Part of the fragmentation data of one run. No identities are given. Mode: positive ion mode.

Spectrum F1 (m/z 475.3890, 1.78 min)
Top: [200.0621; 207.0692; 223.0633; 473.3197]
High: [133.0509; 149.0437; 167.0541; 208.0720; 223.1009; 224.0608; 226.0804; 316.8422; 321.2053; 327.2166; 334.1505; 353.3878; 403.0569; 409.3380]

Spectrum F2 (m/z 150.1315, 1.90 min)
Top: [134.0981; 135.1057]
High: [106.0635; 116.9300; 120.0796; 136.1094]
Mid: [93.0572; 94.0775; 103.0572; 107.0752; 108.0829; 118.0650; 125.0103; 133.0893; 134.9430; 135.1336; 136.9790; 150.1326]

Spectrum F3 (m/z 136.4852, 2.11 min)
Top: [116.9306; 124.9730; 134.9423]
High: [97.9602; 115.9699; 120.9452; 121.0897]
Mid: [88.9604; 98.9552; 98.9770; 106.9643; 107.9615; 116.9775; 117.9296; 117.9654; 118.9248; 133.9802; 134.9809]

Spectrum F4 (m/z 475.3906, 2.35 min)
Top: [207.0679; 223.0636]
High: [202.0614; 268.1252; 473.3264]
Mid: [134.0530; 150.0184; 167.0616; 200.0622; 270.1168; 289.8880; 323.8843; 326.0656; 347.8725; 361.8555; 370.3546; 376.8400; 384.3916]

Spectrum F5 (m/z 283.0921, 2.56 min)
Top: [136.0629]
High: [230.9326]
Mid: [119.0402; 137.0638; 172.9599; 187.9000; 198.9592; 205.1001; 213.9195; 219.0059; 221.1493; 221.9126; 231.9289; 251.9117; 256.8921; 260.9225; 264.8895; 272.9272]

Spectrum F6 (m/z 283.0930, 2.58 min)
Top: [136.0614]
Mid: [137.0698; 191.9452; 201.9514; 204.9205; 209.9503; 213.9452; 220.9392; 221.9135; 222.9018; 224.9417; 226.9004; 236.9107; 246.9331; 251.8958; 251.9306; 252.0096; 262.8592]

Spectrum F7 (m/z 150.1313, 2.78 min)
Top: [134.0970; 135.1050]
High: [116.9300; 120.0807; 150.1293]
Mid: [75.0441; 91.0534; 93.0706; 102.9359; 106.9603; 107.0770; 108.0829; 115.0589; 122.0573; 132.0855; 134.9462; 136.1078; 138.9370]

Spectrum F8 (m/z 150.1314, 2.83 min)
Top: [135.1043]
High: [134.0973]
Mid: [100.9567; 106.0649; 116.0558; 116.9300; 117.0697; 118.0657; 120.0829; 120.9407; 121.0823; 132.0786; 134.9410; 136.1079; 150.1277]
Low: [93.0686; 109.0928; 116.0022]

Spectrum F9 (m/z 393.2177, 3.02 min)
Top: [149.0246; 151.0316; 200.9966; 245.0758; 251.9084; 253.9466; 254.1560; 276.0461; 276.8866; 283.1842; 296.8998; 308.9007; 318.8836; 331.8624; 336.8829; 341.8557; 347.8761; 388.8917]

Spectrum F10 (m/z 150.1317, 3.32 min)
Top: [134.0973; 135.1050]
High: [120.0797; 136.1107]
Mid: [93.0572; 95.0819; 106.0666; 107.0509; 107.0715; 116.9346; 119.0594; 119.0732; 122.0200; 122.0551; 122.0815; 123.0179; 134.9468; 138.9542]

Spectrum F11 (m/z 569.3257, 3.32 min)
Top: [129.1040; 140.0684; 185.0924; 199.1809; 219.0147; 282.2240; 336.8808; 348.8643; 401.2011; 414.8404; 425.3354; 439.7803; 458.8639; 462.7686; 469.2386; 492.8156; 520.4197; 545.7871]

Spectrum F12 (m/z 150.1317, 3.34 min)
Top: [134.0974; 135.1049]
Mid: [91.0560; 105.0710; 107.0528; 109.0844; 115.0588; 116.9338; 120.0825; 126.9467; 133.9838; 134.9530; 136.1094; 136.9393; 137.0091; 139.0620; 142.9422; 150.1301]

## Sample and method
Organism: Porites compressa
MS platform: maXis
Health: bleached
Material: coral
Method: maXis
Study: Coral Workshop Data Hawaii Institute of Marine Biology
